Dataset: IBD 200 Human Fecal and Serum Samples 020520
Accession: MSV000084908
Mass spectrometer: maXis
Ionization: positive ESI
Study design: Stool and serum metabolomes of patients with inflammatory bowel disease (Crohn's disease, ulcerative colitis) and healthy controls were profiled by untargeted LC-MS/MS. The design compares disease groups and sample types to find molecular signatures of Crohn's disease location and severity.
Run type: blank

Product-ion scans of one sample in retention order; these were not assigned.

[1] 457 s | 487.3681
(485.3476, 15); (485.3269, 14); (485.1152, 21); (470.3563, 8); (469.3499, 14)
(468.3421, 11); (467.3391, 14); (413.2935, 6); (323.2424, 11); (241.1107, 8)
(240.1168, 7); (239.1155, 30); (223.1063, 7); (221.1050, 25); (203.0926, 7)
(188.1242, 7); (184.0752, 7); (179.1226, 6); (172.0148, 6); (171.0153, 35)
(155.0192, 15); (153.0047, 78); (139.0062, 13); (137.0104, 100); (134.9951, 12)
(121.0139, 16); (118.9987, 10); (95.0867, 7)

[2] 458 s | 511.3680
(511.3629, 100); (509.3917, 4); (509.3420, 8); (508.3643, 3); (506.3595, 4)
(495.3899, 5); (359.2816, 7); (350.7776, 4); (350.2813, 6); (336.2686, 3)
(303.2317, 4); (269.2870, 3); (263.0833, 3); (239.1128, 3); (233.1420, 3)
(221.1137, 4); (194.1330, 4); (171.0158, 6); (139.0080, 3); (137.0096, 13)
(118.9996, 4); (111.1189, 4); (109.1005, 6); (97.1020, 3); (95.0872, 5)
(85.1021, 4); (83.0856, 7); (81.0705, 3)

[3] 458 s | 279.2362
(279.2341, 100); (138.0669, 3); (137.0618, 18); (135.1171, 3); (125.0597, 4)
(124.0537, 36); (123.0471, 4); (107.0893, 3); (97.0661, 5); (95.0870, 5)
(95.0484, 3); (93.0729, 3); (86.0326, 3); (85.0293, 63); (81.0715, 5)
(79.0546, 8); (71.0497, 4); (67.0559, 4)

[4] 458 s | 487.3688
(487.3692, 9); (485.3688, 8); (470.3556, 5); (469.3479, 6); (468.3334, 7)
(467.3397, 10); (385.2612, 5); (239.1144, 18); (222.1042, 5); (221.1036, 20)
(205.0708, 6); (203.0964, 6); (173.0467, 5); (173.0145, 5); (172.0175, 5)
(171.0157, 32); (155.0194, 12); (154.0049, 7); (153.0049, 65); (139.0052, 10)
(138.0105, 10); (137.0099, 100); (134.9941, 8); (121.0145, 27); (118.9995, 14)
(117.0389, 5); (109.1026, 10); (95.0860, 8)

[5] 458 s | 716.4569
(716.4472, 22); (714.4398, 4); (713.4760, 5); (658.3788, 9); (657.3778, 25)
(655.3612, 9); (534.3809, 5); (533.3816, 17); (531.3801, 5); (506.3633, 5)
(433.3341, 6); (375.2870, 4); (369.2759, 6); (368.2680, 7); (367.2677, 12)
(184.0753, 100); (177.1142, 6); (175.1333, 7); (133.0869, 14); (117.0926, 7)
(115.0766, 6); (102.0683, 4); (89.0604, 8); (87.0454, 6); (80.0560, 5)

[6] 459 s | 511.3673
(511.3629, 100); (509.4111, 3); (509.3433, 8); (508.4100, 4); (508.3702, 4)
(507.3627, 4); (506.3596, 8); (387.2610, 6); (341.2819, 4); (339.2280, 4)
(336.2704, 5); (269.2904, 7); (245.0707, 6); (242.1502, 3); (241.2566, 7)
(217.1424, 3); (217.1181, 3); (194.1345, 3); (184.0757, 5); (181.0525, 4)
(171.0131, 4); (153.0064, 6); (137.0108, 10); (132.9635, 4); (125.0967, 3)
(125.0011, 3); (118.9989, 3); (97.1020, 4)

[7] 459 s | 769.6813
(769.6789, 52); (767.4982, 8); (767.4441, 5); (766.4901, 7); (732.4142, 5)
(485.3123, 4); (449.2989, 5); (401.2649, 5); (396.3028, 5); (395.3000, 9)
(367.2650, 9); (281.1073, 5); (262.0528, 4); (221.1402, 5); (194.9971, 8)
(188.1086, 5); (184.0753, 100); (179.0032, 14); (177.1122, 9); (144.0783, 4)
(133.0871, 14); (124.0825, 8); (117.0906, 10); (102.0682, 7); (101.0614, 9)

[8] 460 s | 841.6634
(837.5992, 6); (783.5194, 4); (497.3839, 11); (369.2775, 12); (368.2676, 21)
(367.2664, 65); (185.0792, 6); (184.0751, 100); (89.0614, 4)

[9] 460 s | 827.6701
(769.4576, 6); (498.3893, 9); (497.3827, 20); (353.2672, 18); (185.0781, 4)
(184.0753, 100)

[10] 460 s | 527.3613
(527.3565, 100); (525.3422, 99); (509.3479, 5)

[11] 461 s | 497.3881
(497.3862, 23); (495.3386, 14); (435.2335, 9); (391.3103, 15); (356.2206, 10)
(339.2337, 24); (337.2105, 11); (327.2715, 12); (239.1140, 18); (238.2232, 9)
(237.2269, 9); (223.1170, 12); (221.1045, 12); (215.1339, 11); (205.1131, 12)
(185.1300, 10); (184.0759, 11); (171.0176, 17); (155.0197, 11); (153.0059, 52)
(137.0106, 92); (123.0129, 15); (122.0180, 10); (121.0153, 100); (118.9977, 15)
(109.1024, 14); (97.1024, 9); (95.0871, 24)

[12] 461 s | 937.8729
(937.8634, 100); (935.7881, 2); (935.5352, 6); (934.7366, 4); (529.3687, 6)
(528.3583, 4); (527.3593, 6); (525.3398, 4); (513.3804, 3); (512.3658, 2)
(511.3637, 5); (497.3756, 2); (496.3640, 5); (463.3368, 2); (461.3596, 3)
(459.3458, 3); (453.2769, 2); (451.2963, 3); (450.2890, 2); (449.2950, 6)
(447.3423, 2); (435.2851, 4); (197.0119, 4); (194.9981, 3); (184.0741, 9)
(179.0026, 4); (117.0919, 3); (89.0612, 3)

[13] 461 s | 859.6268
(857.5941, 8); (856.5698, 8); (513.3721, 5); (185.0779, 6); (184.0753, 100)

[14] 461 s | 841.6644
(838.6116, 5); (837.6042, 6); (497.3847, 11); (369.2794, 13); (368.2687, 15)
(367.2663, 53); (185.0785, 5); (184.0749, 100); (133.0868, 4)

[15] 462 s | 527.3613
(527.3563, 100); (525.4291, 4); (525.3423, 85); (507.4218, 3)

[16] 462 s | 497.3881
(497.3886, 20); (495.3247, 8); (482.3712, 7); (339.2288, 19); (337.2173, 10)
(334.2531, 7); (331.2331, 7); (321.2252, 6); (283.2662, 7); (277.2162, 7)
(239.1198, 8); (237.1118, 7); (227.1044, 7); (223.0994, 8); (221.1048, 15)
(205.1070, 23); (184.0763, 17); (177.1688, 8); (171.0153, 34); (153.1288, 7)
(153.0053, 36); (137.1324, 9); (137.0105, 77); (123.1177, 10); (123.0119, 9)
(122.0147, 10); (121.0145, 100); (97.1020, 6)

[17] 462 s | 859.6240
(859.6185, 19); (857.5994, 9); (856.5733, 8); (799.5112, 5); (513.3717, 4)
(511.3659, 6); (185.0785, 6); (184.0752, 100)

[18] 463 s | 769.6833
(769.6755, 59); (767.4655, 10); (766.5532, 7); (766.4467, 5); (585.4196, 6)
(429.2940, 6); (395.2962, 13); (367.2660, 10); (262.0520, 6); (221.1441, 6)
(213.0078, 7); (210.1185, 6); (197.0144, 9); (194.9975, 7); (185.0759, 6)
(184.0751, 100); (179.0068, 9); (177.1138, 7); (175.1359, 6); (164.9870, 7)
(146.0966, 8); (144.0777, 8); (133.0872, 8); (124.0819, 9); (117.0937, 10)
(115.0753, 10); (101.0614, 7); (89.0612, 22)

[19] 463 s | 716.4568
(716.4553, 17); (658.3746, 7); (657.3742, 18); (534.3861, 4); (533.3818, 13)
(506.3597, 6); (435.3121, 4); (429.2985, 6); (369.2731, 4); (367.2660, 8)
(185.0795, 7); (184.0754, 100); (177.1140, 6); (133.0874, 11); (117.0928, 9)
(89.0608, 11)

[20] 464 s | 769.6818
(769.6752, 51); (767.4825, 5); (766.4620, 5); (587.4274, 5); (585.4138, 4)
(506.3589, 5); (449.2957, 5); (429.2997, 5); (396.2987, 6); (395.2927, 12)
(263.0986, 5); (233.1756, 6); (198.9935, 4); (184.0750, 100); (179.0023, 7)
(177.1134, 16); (175.1359, 15); (166.0924, 6); (155.0999, 4); (144.0826, 4)
(133.0880, 19); (124.0834, 6); (117.0926, 14); (115.0771, 6); (101.0625, 8)
(89.0607, 14)

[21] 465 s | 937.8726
(937.8650, 100); (935.7318, 3); (935.5389, 6); (934.7233, 6); (934.5782, 3)
(933.6284, 3); (528.3584, 4); (527.3569, 9); (526.3484, 4); (525.3419, 5)
(514.3887, 3); (511.3614, 7); (497.3613, 3); (496.3651, 3); (473.3294, 3)
(466.3326, 3); (462.3646, 3); (461.3300, 4); (460.3245, 4); (459.3475, 3)
(459.3052, 4); (449.2892, 5); (435.2853, 4); (210.9954, 3); (195.0007, 4)
(184.0743, 7); (179.0020, 5); (101.0623, 3)

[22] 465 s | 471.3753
(469.3321, 8); (312.2528, 15); (304.2569, 12); (303.7506, 16); (303.2479, 13)
(294.7414, 8); (251.0513, 12); (239.1133, 19); (223.1178, 8); (222.1047, 8)
(221.1028, 22); (188.1280, 13); (184.0760, 8); (180.1302, 11); (179.1211, 12)
(172.0165, 8); (171.0157, 21); (155.0204, 18); (154.0051, 12); (153.0052, 68)
(151.0250, 7); (139.0056, 7); (138.0105, 8); (137.0094, 100); (134.9963, 16)
(121.0152, 68); (118.9992, 16); (104.9832, 7)

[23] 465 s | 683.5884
(680.4645, 10); (643.5891, 14); (627.3675, 20); (503.3756, 17); (501.3579, 10)
(407.3069, 8); (403.3181, 12); (403.2818, 10); (391.3085, 15); (389.2946, 7)
(368.7897, 9); (368.2881, 10); (359.7863, 13); (359.2857, 27); (354.2898, 25)
(353.2862, 100); (351.2784, 7); (350.7769, 9); (350.2772, 20); (185.0781, 11)
(184.0752, 67); (177.1138, 12); (146.9839, 7); (137.0099, 15); (133.0880, 16)
(121.0159, 13); (117.0909, 10); (89.0619, 7)

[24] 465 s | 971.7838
(644.5916, 4); (527.3536, 4); (500.3863, 5); (499.3832, 17); (498.3865, 35)
(497.3842, 100); (496.3596, 7); (184.0735, 4)

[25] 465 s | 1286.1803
(1250.1603, 6); (939.8741, 11); (938.8661, 26); (937.8669, 23); (810.6576, 4)
(646.5888, 5); (645.5912, 12); (644.5924, 52); (643.5891, 100); (626.5831, 7)
(625.5787, 27)

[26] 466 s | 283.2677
(265.2552, 5); (149.1348, 6); (121.1020, 11); (109.1046, 12); (107.0863, 15)
(97.0665, 15); (95.0864, 38); (93.0714, 16); (91.0557, 8); (85.0296, 100)
(83.0862, 8); (83.0499, 6); (82.0751, 4); (81.0706, 30); (79.0554, 33)
(77.0399, 4); (71.0491, 18); (69.0709, 20); (67.0543, 27); (65.0406, 4)

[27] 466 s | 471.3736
(471.3693, 11); (313.2483, 5); (303.2482, 20); (294.7390, 5); (294.2454, 6)
(251.0514, 9); (240.1122, 4); (239.1190, 6); (222.1023, 5); (221.1048, 20)
(203.0933, 9); (201.0764, 5); (188.1264, 13); (179.1200, 10); (171.1221, 5)
(171.0150, 24); (170.1151, 10); (162.1181, 6); (161.1101, 6); (155.0203, 12)
(154.0042, 8); (153.0051, 65); (138.0105, 12); (137.0104, 100); (134.9945, 10)
(121.0149, 47); (118.9990, 15); (83.0850, 5)

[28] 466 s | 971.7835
(643.5908, 5); (527.3566, 5); (511.3647, 4); (499.3876, 14); (498.3855, 37)
(497.3830, 100); (496.3612, 7); (184.0751, 5)

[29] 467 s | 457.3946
(455.2943, 8); (439.3020, 4); (316.2525, 4); (184.0775, 5); (171.0134, 15)
(155.0190, 10); (154.0038, 9); (153.0060, 28); (139.0099, 6); (138.0095, 15)
(137.0104, 64); (123.0115, 8); (122.9942, 4); (122.0155, 15); (121.0150, 100)
(119.0001, 10)

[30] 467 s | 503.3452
(501.3405, 11); (485.3083, 9); (483.3288, 6); (415.2287, 6); (399.1972, 10)
(341.2306, 12); (340.2322, 37); (339.2308, 100); (194.9988, 6); (179.0039, 7)
(137.0097, 4)

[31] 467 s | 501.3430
(501.3393, 15); (485.3083, 5); (483.3297, 8); (415.2293, 6); (399.1981, 6)
(341.2290, 9); (340.2327, 30); (339.2309, 100); (179.0031, 5); (137.0103, 5)

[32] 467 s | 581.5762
(581.5696, 58); (579.5522, 16); (579.3792, 20); (578.4630, 10); (565.5353, 11)
(563.5237, 11); (506.3575, 15); (478.3314, 12); (345.2872, 12); (331.3043, 15)
(329.2901, 35); (329.2567, 11); (327.2747, 18); (313.2972, 18); (305.2485, 31)
(303.2322, 22); (295.2859, 37); (184.0743, 50); (147.0861, 10); (127.0990, 11)
(117.0745, 16); (113.0797, 38); (101.0436, 12); (99.0635, 50); (95.0866, 14)
(95.0167, 11); (89.0414, 10); (77.0070, 100)

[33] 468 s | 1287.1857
(1252.1427, 5); (1251.1528, 6); (1250.1516, 6); (940.8636, 6); (939.8662, 8)
(938.8641, 21); (937.8688, 29); (645.5908, 25); (644.5920, 54); (643.5916, 100)
(627.5867, 7); (626.5751, 9); (625.5819, 17)

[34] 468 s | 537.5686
(535.4018, 31); (534.3795, 24); (523.4097, 36); (498.2820, 17); (497.2817, 21)
(368.7909, 34); (368.2892, 20); (359.2848, 72); (350.7829, 25); (350.2790, 32)
(313.2914, 22); (311.2448, 24); (302.2370, 25); (282.2795, 25); (270.2917, 25)
(269.2872, 100); (212.1456, 31); (184.0744, 26); (179.0023, 18); (125.1341, 17)
(121.1003, 21); (113.0795, 18); (111.1171, 32); (104.1066, 39); (97.1021, 27)
(85.1025, 23); (83.0869, 19); (77.0058, 34)

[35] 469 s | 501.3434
(501.3401, 17); (485.3089, 7); (483.3288, 6); (415.2271, 7); (399.1973, 6)
(341.2299, 11); (340.2323, 26); (339.2307, 100); (194.9975, 4); (179.0025, 6)
(137.0097, 5); (121.0153, 4)

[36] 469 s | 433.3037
(433.2979, 23); (431.4137, 9); (431.3503, 20); (431.3163, 23); (430.3252, 14)
(415.3092, 8); (249.0812, 8); (229.0045, 19); (214.0102, 9); (213.0085, 22)
(210.9927, 21); (197.0151, 30); (196.9770, 12); (195.9986, 12); (194.9984, 39)
(184.0758, 31); (180.9843, 28); (180.0035, 14); (179.0023, 100); (167.0665, 8)
(164.9878, 45); (156.9957, 10); (153.0037, 13); (149.0460, 12); (137.0107, 30)
(125.0001, 9); (119.0844, 8); (107.0872, 13)

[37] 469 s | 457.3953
(455.3052, 23); (303.2307, 4); (205.1073, 5); (184.0771, 6); (172.0143, 5)
(171.0144, 30); (155.0210, 10); (153.0055, 19); (139.0050, 5); (138.0092, 11)
(137.0104, 57); (123.0107, 8); (122.9942, 5); (122.0164, 10); (121.0145, 100)
(119.0003, 16); (95.0853, 5)

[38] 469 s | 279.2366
(279.2350, 26); (135.1177, 5); (123.0447, 7); (113.0606, 8); (111.0471, 4)
(109.1022, 7); (95.0857, 14); (93.0719, 6); (86.0329, 6); (85.0294, 100)
(81.0709, 5); (79.0548, 5); (67.0562, 4)

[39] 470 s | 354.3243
(158.0588, 6); (141.1102, 7); (131.0908, 10); (129.0725, 9); (127.0960, 5)
(117.0741, 28); (117.0368, 6); (115.0589, 14); (113.0796, 30); (111.0627, 17)
(107.0903, 6); (101.0433, 42); (99.0638, 100); (98.0503, 6); (97.0469, 41)
(95.0870, 11); (95.0167, 5); (93.0372, 9); (89.0431, 6); (89.0227, 6)
(87.0279, 7); (85.0474, 35); (77.0068, 42); (75.0271, 38); (71.0337, 6)
(67.0553, 9); (61.0115, 90); (59.0322, 7)

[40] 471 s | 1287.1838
(1252.1542, 5); (1250.1584, 5); (940.8619, 5); (939.8698, 12); (938.8652, 23)
(937.8657, 25); (646.5893, 8); (645.5926, 20); (644.5930, 61); (643.5921, 100)
(627.5830, 4); (626.5822, 11); (625.5803, 28)

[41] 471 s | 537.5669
(535.4711, 18); (535.3674, 63); (534.3864, 19); (523.4058, 34); (368.2848, 26)
(359.7816, 34); (359.2813, 55); (350.7798, 38); (350.2783, 38); (341.2758, 30)
(287.2376, 18); (283.2630, 22); (270.2899, 54); (269.2876, 100); (266.2478, 18)
(225.2220, 17); (224.1366, 18); (215.1339, 24); (184.0728, 55); (153.0041, 19)
(137.0098, 38); (111.1178, 40); (109.1019, 23); (101.0613, 21); (97.1024, 45)
(95.0889, 18); (85.0487, 19); (83.0857, 38)

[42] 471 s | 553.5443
(551.6331, 81); (551.3577, 29); (551.2670, 26); (550.6290, 100); (550.4504, 15)
(535.3675, 13); (317.2557, 13); (313.2917, 22); (312.2963, 14); (301.2587, 24)
(295.2858, 19); (283.2670, 57); (270.2827, 16); (269.2890, 15); (268.2614, 14)
(257.2093, 16); (252.2724, 23); (239.1148, 14); (184.0773, 42); (153.1303, 16)
(137.0088, 13); (121.0997, 17); (113.0776, 25); (111.1181, 52); (97.1010, 27)
(85.0991, 13); (83.0869, 40); (77.0073, 18)

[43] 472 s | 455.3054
(455.2993, 11); (453.2886, 10); (206.1074, 4); (171.0164, 14); (155.0219, 11)
(154.0044, 4); (153.0052, 23); (138.0092, 4); (137.0105, 40); (123.0112, 7)
(122.0170, 8); (121.0148, 100); (118.9990, 9); (104.9827, 6)

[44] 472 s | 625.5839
(624.0389, 5); (623.3608, 10); (623.0316, 27); (622.0311, 100); (540.0078, 11)
(391.3066, 8); (184.0754, 14); (171.0157, 4); (153.0043, 8); (137.0103, 15)
(121.0151, 23)

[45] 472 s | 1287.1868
(1253.1473, 4); (1250.1505, 5); (939.8666, 12); (938.8674, 26); (937.8635, 25)
(646.5925, 5); (645.5944, 21); (644.5917, 55); (643.5876, 100); (627.5825, 6)
(626.5800, 12); (625.5847, 17)

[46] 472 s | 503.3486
(501.3419, 15); (485.3063, 7); (483.3288, 8); (415.2291, 9); (399.1996, 6)
(341.2300, 8); (340.2319, 29); (339.2303, 100); (329.1186, 5); (179.0027, 8)
(137.0111, 6)

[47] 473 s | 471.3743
(469.3611, 7); (469.3210, 8); (454.3568, 5); (363.1749, 5); (251.0493, 6)
(239.1155, 17); (221.1053, 9); (203.0936, 5); (179.1206, 5); (175.0618, 4)
(172.0143, 5); (171.0154, 37); (155.0199, 14); (154.0044, 7); (153.0047, 57)
(139.0064, 6); (138.0094, 17); (137.0096, 100); (134.9940, 6); (121.0145, 50)
(118.9989, 15); (97.1036, 6)

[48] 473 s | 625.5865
(623.0334, 24); (622.0303, 100); (540.0118, 10); (477.9944, 5); (391.3077, 7)
(184.0754, 13); (153.0040, 5); (137.0101, 11); (121.0147, 19)

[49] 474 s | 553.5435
(553.5359, 25); (551.6337, 58); (551.5156, 15); (551.4286, 20); (551.3661, 33)
(551.2721, 18); (550.6295, 100); (331.3068, 14); (301.2613, 16); (284.2809, 18)
(283.2641, 74); (270.2811, 55); (269.2879, 14); (266.2875, 16); (257.2147, 18)
(252.2702, 17); (223.0674, 15); (184.0755, 27); (123.1187, 18); (117.0741, 15)
(113.0790, 34); (109.1020, 15); (107.0879, 14); (104.1087, 17); (97.1020, 39)
(95.0868, 28); (95.0177, 21); (77.0068, 54)

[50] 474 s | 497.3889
(485.3032, 9); (483.3292, 8); (415.2253, 5); (399.1937, 4); (340.2357, 9)
(339.2309, 100); (329.1189, 5); (254.2529, 4); (241.2566, 4); (239.1147, 4)
(205.1102, 7); (194.9969, 5); (184.0765, 6); (171.0170, 11); (155.0195, 6)
(153.0054, 20); (139.0089, 5); (137.0101, 36); (134.9913, 4); (123.0115, 5)
(122.0160, 8); (121.0147, 71); (97.1020, 8); (95.0868, 6); (83.0866, 4)
(69.0724, 6); (69.0461, 5)

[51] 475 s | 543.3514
(541.4831, 4); (541.4228, 37); (541.3324, 100); (540.4534, 4); (540.3928, 18)
(540.3245, 9); (525.4036, 5); (524.4154, 6); (523.4138, 22); (484.3487, 6)
(408.3059, 4); (379.3135, 6); (305.2476, 13); (304.2357, 4); (279.1660, 4)
(270.2851, 12); (261.1504, 4); (252.2767, 8); (240.1197, 4); (239.1148, 8)
(211.1278, 13); (173.0108, 4); (153.0051, 10); (140.0687, 5); (123.1219, 5)
(109.1006, 5); (83.0876, 5); (77.0042, 8)
